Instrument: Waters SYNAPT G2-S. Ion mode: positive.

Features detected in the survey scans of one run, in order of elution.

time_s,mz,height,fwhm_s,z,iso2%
111,307.858,1.6e2,6,-,-
111,94.960,1.3e2,15,-,-
112,280.092,5.0e2,13,-,-
112,258.887,3.5e2,4,-,-
112,213.886,2.9e2,22,-,-
112,143.958,2.0e2,7,-,-
113,202.894,1.7e2,12,-,-
113,156.890,1.6e2,12,-,-
113,272.877,1.5e2,13,-,-
113,260.938,8.6e1,7,-,-
113,301.072,1.9e2,13,-,-
113,101.964,1.4e2,33,-,-
113,183.919,1.3e2,9,-,-
113,199.179,1.3e2,16,-,-
116,277.878,1.9e2,9,-,-
116,89.940,7.4e1,10,-,-
116,183.963,6.8e1,9,-,-
117,127.979,5.4e2,13,-,-
117,218.867,3.4e2,10,-,-
117,142.967,3.3e2,13,-,-
117,214.918,2.6e2,13,-,-
117,125.986,2.2e2,13,-,-
117,112.967,1.8e2,9,-,-
117,152.056,1.7e2,5,-,-
117,279.865,1.2e2,13,-,-
117,98.984,9.7e1,9,-,-
118,142.959,2.6e2,6,-,-
118,197.127,1.3e2,8,-,-
118,111.010,1.2e2,11,-,-
118,89.071,1.1e2,9,-,-
118,247.863,1.0e2,4,-,-
118,190.937,2.3e2,9,-,-
118,133.926,2.1e2,4,-,-
118,201.863,1.8e2,29,-,-
118,173.076,1.7e2,13,-,-
118,70.942,1.2e2,10,-,-
118,295.839,1.2e2,8,-,-
118,177.127,1.1e2,10,-,-
119,96.972,1.6e2,16,-,-
119,134.941,1.6e2,17,-,-
